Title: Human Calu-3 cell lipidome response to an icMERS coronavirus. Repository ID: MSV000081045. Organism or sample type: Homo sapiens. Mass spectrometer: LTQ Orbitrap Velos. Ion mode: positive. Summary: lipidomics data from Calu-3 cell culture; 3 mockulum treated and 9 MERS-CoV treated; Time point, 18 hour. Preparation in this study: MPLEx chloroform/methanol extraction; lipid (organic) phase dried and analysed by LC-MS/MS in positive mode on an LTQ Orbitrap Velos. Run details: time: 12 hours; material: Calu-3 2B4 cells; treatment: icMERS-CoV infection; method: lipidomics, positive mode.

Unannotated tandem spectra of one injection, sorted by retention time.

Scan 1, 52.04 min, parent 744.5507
mass = { 183.9409, 685.5374, 603.5961, 698.7278, 727.6264, 726.6890, 561.5312 };
height = { 999, 583, 28, 24, 23, 22, 21 };

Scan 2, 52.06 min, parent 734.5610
mass = { 184.0013, 184.9747, 185.9775 };
height = { 999, 285, 126 };

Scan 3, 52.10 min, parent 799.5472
mass = { 461.3008, 459.3619, 781.6382, 740.6094, 443.3484, 739.6655, 741.6102, 462.3809, 339.3438 };
height = { 999, 364, 159, 59, 38, 37, 26, 25, 21 };

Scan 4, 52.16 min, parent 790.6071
mass = { 605.5892, 732.5846, 649.5731, 731.5955, 183.9240, 604.6022, 692.5898, 772.7142, 603.5490, 730.6594, 591.6307, 773.7421 };
height = { 999, 974, 190, 171, 155, 97, 88, 52, 52, 30, 28, 24 };

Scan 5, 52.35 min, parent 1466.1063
mass = { 184.0734, 185.0768, 124.9999, 98.9841, 186.0774, 1012.3488, 1463.5148, 1207.9766 };
height = { 999, 108, 102, 47, 31, 25, 23, 22 };

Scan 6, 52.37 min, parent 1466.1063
mass = { 733.6271, 732.6481, 734.6339, 747.6445, 746.6722, 748.6602, 916.7314, 1407.1625, 917.7301, 915.8035, 1406.1572 };
height = { 999, 675, 504, 138, 96, 78, 68, 51, 33, 28, 21 };

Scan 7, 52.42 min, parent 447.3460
mass = { 289.1038, 141.0591, 307.1500, 85.0387, 99.0486, 148.9245 };
height = { 999, 790, 338, 209, 182, 53 };

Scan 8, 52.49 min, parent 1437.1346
mass = { 915.7041, 732.6600, 705.7107, 746.7069, 719.7112, 704.8097, 916.7666, 733.6183, 888.7422, 835.8258 };
height = { 999, 994, 634, 114, 39, 30, 28, 21, 21, 20 };

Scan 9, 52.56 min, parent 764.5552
mass = { 183.9902, 623.6271, 524.3600, 706.6273, 480.3790 };
height = { 999, 120, 105, 39, 27 };

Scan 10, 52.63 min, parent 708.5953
mass = { 184.0735, 185.0770, 186.0777, 125.0000 };
height = { 999, 338, 202, 27 };

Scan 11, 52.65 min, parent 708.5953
mass = { 184.0005, 184.9958, 185.9808, 690.7524, 186.9805, 708.5970, 549.5313 };
height = { 999, 353, 236, 66, 32, 26, 24 };

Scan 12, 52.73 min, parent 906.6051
mass = { 429.1688, 888.9503, 355.0388, 754.9607, 847.7158, 822.5406, 889.6522, 848.6839, 430.0953, 502.7970, 787.7867, 815.7703, 686.3030, 650.2283, 551.5754, 638.3604, 281.1029, 786.5252, 665.7921, 870.6890, 845.8925, 415.1388, 763.4531, 725.9341, 872.9460, 501.4954, 519.5159, 755.8055, 633.7761, 890.5533, 489.1093, 761.4900, 487.3511, 701.1031, 356.0900, 468.4609 };
height = { 999, 729, 407, 319, 302, 263, 262, 246, 225, 210, 193, 176, 164, 162, 154, 150, 148, 144, 142, 142, 141, 128, 121, 120, 118, 117, 114, 112, 111, 108, 105, 104, 101, 101, 99, 95 };

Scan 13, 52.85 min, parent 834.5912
mass = { 183.9892, 184.9789, 649.6369, 185.9970, 355.1022, 357.0580, 747.6258, 208.0111, 816.6159, 505.2093, 627.6932, 817.5485, 356.1821 };
height = { 999, 291, 107, 85, 78, 69, 48, 30, 30, 26, 25, 23, 20 };

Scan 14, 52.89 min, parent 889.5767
mass = { 282.9503, 607.6986, 629.6275, 283.9882, 284.9537, 628.6360, 606.6656, 605.5479, 627.7901, 647.5747, 264.9777, 871.5536, 690.8627 };
height = { 999, 391, 375, 282, 172, 141, 122, 108, 72, 58, 47, 46, 25 };

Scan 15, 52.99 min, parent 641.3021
mass = { 624.1996, 267.1953, 340.0151, 622.6567, 249.2262 };
height = { 999, 515, 212, 45, 39 };

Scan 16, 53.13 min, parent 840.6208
mass = { 655.6608, 755.6498, 782.6263, 780.7079, 654.7195, 822.6686, 699.7576, 781.4954, 699.0518, 653.7464, 657.6182, 629.7684, 627.8053, 758.7139, 641.7148, 757.6110, 207.9211, 366.3585, 659.3763, 793.7429, 656.2878, 555.3915, 183.9805 };
height = { 999, 941, 749, 173, 140, 129, 103, 101, 80, 76, 59, 38, 30, 30, 29, 28, 28, 28, 27, 26, 22, 21, 21 };

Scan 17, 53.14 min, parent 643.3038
mass = { 626.3521, 267.2315, 625.7016, 342.0940, 269.2287, 268.2922, 624.5007, 340.0856, 341.0508, 193.0837, 430.3820, 359.3533, 531.4184, 289.1754, 251.2240, 151.1104 };
height = { 999, 542, 367, 204, 200, 179, 83, 77, 47, 26, 25, 24, 24, 23, 23, 21 };

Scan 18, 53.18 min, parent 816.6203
mass = { 631.7490, 605.6885, 757.6888, 183.9900, 798.8383, 758.7610, 799.6868, 629.7733, 630.6881, 757.0062, 675.6455, 718.6739, 658.8890, 561.5818, 387.3204, 662.6279, 617.5660, 633.5228, 715.5708, 560.6849, 800.6152, 575.5134, 603.6698, 291.2092, 552.3907, 768.5972, 729.6552, 627.4621, 612.4456, 421.7403, 504.3838, 547.8304, 641.5156, 780.6282, 773.5877, 729.0447 };
height = { 999, 692, 626, 539, 382, 341, 260, 201, 161, 156, 136, 107, 63, 52, 50, 50, 48, 40, 36, 32, 32, 31, 30, 30, 30, 30, 28, 27, 26, 24, 24, 24, 24, 24, 23, 23 };

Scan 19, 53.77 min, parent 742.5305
mass = { 184.0735, 146.9819, 559.4697, 537.4880, 601.5110, 683.4630, 314.2776, 313.2744, 742.5388, 315.2805, 600.5066, 95.0855 };
height = { 999, 386, 243, 214, 161, 101, 67, 55, 45, 36, 22, 22 };

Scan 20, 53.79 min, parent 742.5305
mass = { 601.5863, 683.5296, 600.6555, 183.9910, 559.5577, 599.6212 };
height = { 999, 799, 138, 107, 105, 81 };

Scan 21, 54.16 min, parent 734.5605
mass = { 183.9778, 184.9511, 185.9773 };
height = { 999, 223, 111 };

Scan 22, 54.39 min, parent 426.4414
mass = { 426.4474, 408.4156, 409.3702, 391.3780, 398.4606, 356.3654, 341.1542, 137.0142, 367.2659, 298.3646, 396.7660, 253.1956, 296.2561, 376.4010, 345.1513, 163.1205, 183.1686, 331.2552, 343.8534, 193.1142, 353.2243, 324.1424, 383.4034, 241.2404, 410.2598, 369.1466, 392.4657, 131.9196, 214.0449, 351.2195, 384.3551, 199.2187, 366.3491, 273.2119, 327.1894, 131.1276 };
height = { 999, 778, 599, 158, 91, 87, 87, 83, 57, 51, 51, 48, 45, 45, 44, 44, 42, 42, 41, 40, 40, 38, 38, 36, 34, 33, 33, 29, 29, 28, 28, 28, 27, 27, 26, 24 };

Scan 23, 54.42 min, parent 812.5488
mass = { 207.9982, 146.9818, 184.0735, 753.4828, 629.4899, 605.5507, 279.2681, 627.5326, 120.9661, 185.0771, 341.3048, 95.0852, 186.0777, 607.5092, 109.1010, 110.0212, 121.1012, 135.1170, 97.1009, 97.0646, 441.2368, 265.2541 };
height = { 999, 661, 566, 540, 533, 314, 195, 178, 153, 79, 72, 55, 52, 51, 41, 38, 35, 25, 23, 22, 21, 21 };

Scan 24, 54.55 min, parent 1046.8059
mass = { 309.1974, 307.2123, 353.3559, 351.2437, 1029.8446, 1028.2616, 333.2833, 441.4134, 620.1155, 768.8493, 485.3394, 335.1892, 439.2946 };
height = { 999, 713, 117, 44, 38, 32, 31, 28, 25, 23, 22, 22, 22 };

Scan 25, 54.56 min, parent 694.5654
mass = { 184.0734, 185.0769, 186.0776, 125.0001 };
height = { 999, 266, 112, 21 };

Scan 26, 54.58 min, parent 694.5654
mass = { 184.0002, 185.0118, 186.0030, 677.7299 };
height = { 999, 347, 121, 78 };

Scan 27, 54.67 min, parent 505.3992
mass = { 487.4615, 488.4589, 439.5014, 496.9231, 486.5538, 445.4802, 447.4961, 469.4855, 417.4626, 283.1669, 449.3190, 461.4012, 496.0913, 407.3590, 494.6505, 243.2632, 464.3428, 351.2961, 179.1652, 440.4211, 355.2578, 315.3831, 223.1005, 221.0620, 442.1284, 379.4048, 421.4265, 441.0814, 237.2664, 463.4666, 470.4739, 264.2507, 418.5038, 259.2169, 311.3251, 216.2078 };
height = { 999, 279, 181, 118, 101, 94, 84, 71, 69, 69, 67, 63, 61, 59, 50, 47, 46, 43, 43, 42, 41, 38, 36, 35, 34, 34, 33, 33, 31, 29, 29, 28, 27, 27, 27, 27 };

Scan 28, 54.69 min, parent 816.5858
mass = { 183.9655, 631.6447, 757.5465, 550.3444, 756.6308, 675.5840, 605.6594, 506.3630, 718.6258, 773.6479, 799.7532, 631.0225, 798.8513 };
height = { 999, 365, 316, 163, 70, 56, 37, 28, 28, 26, 24, 24, 20 };

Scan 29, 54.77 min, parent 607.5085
mass = { 308.2949, 254.2480, 299.3060, 353.3527, 309.2985, 354.3562, 255.2516, 300.3095, 282.2794, 336.3261, 95.0854, 280.2636, 109.1013, 327.3375, 325.3222, 337.3285, 279.2687, 97.1010, 283.2829, 135.1169, 121.1015 };
height = { 999, 964, 667, 639, 266, 218, 197, 143, 126, 78, 57, 56, 46, 39, 37, 32, 32, 25, 25, 23, 21 };

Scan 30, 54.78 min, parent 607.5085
mass = { 353.3944, 299.2903, 279.2851, 354.4064, 254.2539, 308.3208, 300.3297, 551.3755, 589.6411, 309.3436, 282.2884, 255.2824, 327.3967, 283.3128, 266.2577, 265.1974, 337.3459, 495.3706, 135.0528, 291.2639 };
height = { 999, 842, 657, 376, 261, 221, 209, 147, 128, 117, 96, 61, 61, 38, 25, 24, 24, 21, 21, 21 };

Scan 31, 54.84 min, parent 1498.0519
mass = { 766.7097, 732.8589, 798.6378, 1439.2947, 806.8259, 740.7118, 792.6728, 706.7185, 781.8749, 1336.6436, 523.5262, 1124.8900, 726.6326, 794.6978, 692.6821, 780.7976, 714.8544, 739.7979, 1108.4850, 808.6118, 716.7147, 572.3705, 385.1024, 730.7275, 723.7008, 809.6753, 749.5985, 793.7142, 531.5911, 718.6855, 1041.5546, 746.7825, 748.6562, 735.7705, 756.7723, 897.8202 };
height = { 999, 701, 622, 612, 528, 519, 464, 437, 384, 365, 339, 276, 272, 255, 245, 236, 233, 232, 230, 222, 221, 201, 198, 187, 180, 180, 178, 171, 165, 155, 154, 148, 147, 146, 130, 130 };

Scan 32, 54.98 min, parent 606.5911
mass = { 353.3853, 299.2997, 254.2527, 308.3127, 325.3685, 327.3745, 282.2980, 354.3840, 280.2601, 336.3875, 300.3634, 309.3067, 265.2333 };
height = { 999, 759, 255, 246, 130, 113, 111, 51, 45, 43, 36, 23, 22 };

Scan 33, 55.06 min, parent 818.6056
mass = { 184.0044, 759.5618, 635.5625, 633.6688, 758.5856 };
height = { 999, 187, 33, 28, 21 };

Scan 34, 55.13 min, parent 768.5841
mass = { 183.9495, 709.4985, 184.9596, 627.5620, 585.5088, 527.3266, 185.9636, 526.3480, 768.5906, 528.3574 };
height = { 999, 519, 180, 84, 81, 64, 54, 44, 37, 35 };

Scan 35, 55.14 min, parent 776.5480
mass = { 391.2801, 390.3152, 392.2515, 386.2891, 758.5865, 387.2771, 385.2929, 757.6957, 635.5710, 591.6498, 183.9689 };
height = { 999, 713, 496, 305, 238, 187, 168, 62, 44, 43, 27 };

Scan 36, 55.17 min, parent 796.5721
mass = { 184.0734, 655.5069, 753.4833, 164.0085, 120.9661, 487.2222, 146.9820, 124.9998, 673.5162, 185.0771, 145.9978 };
height = { 999, 191, 151, 99, 75, 67, 31, 29, 24, 21, 20 };

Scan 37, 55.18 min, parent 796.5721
mass = { 753.6191, 184.0403, 655.6631, 736.6249, 673.6594, 412.3406, 737.6184, 505.3159, 612.6310 };
height = { 999, 218, 201, 151, 103, 62, 59, 43, 23 };

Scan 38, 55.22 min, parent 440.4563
mass = { 423.3619, 384.1725, 422.4740, 385.2108, 396.3815, 383.3037, 270.0855, 294.1635, 421.4818, 298.1938, 376.3440, 394.4605, 316.3368, 285.3389, 184.0627, 185.1043, 237.2010, 381.4467, 295.7217, 328.2169, 278.2716, 405.3814, 239.2604, 315.2704, 287.1109, 151.0313, 374.4399, 369.2705, 404.3501, 310.7586, 340.2976, 245.3007, 329.3869, 264.9553, 272.3080, 395.1894 };
height = { 999, 883, 764, 116, 115, 108, 92, 86, 76, 75, 73, 72, 69, 66, 62, 62, 61, 60, 60, 59, 57, 54, 51, 50, 50, 48, 47, 46, 45, 44, 43, 43, 43, 40, 39, 39 };

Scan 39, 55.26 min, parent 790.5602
mass = { 184.0734, 731.4963, 730.4865, 146.9818, 605.5508, 607.5034, 606.4948, 790.5676, 649.5159, 585.5230 };
height = { 999, 232, 165, 115, 97, 87, 74, 46, 32, 32 };

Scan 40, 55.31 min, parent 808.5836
mass = { 183.9524, 748.6002, 749.5665, 628.6176, 624.5390, 225.0106, 646.6547, 625.5647, 750.6254, 747.5812 };
height = { 999, 517, 319, 150, 81, 76, 75, 56, 55, 37 };
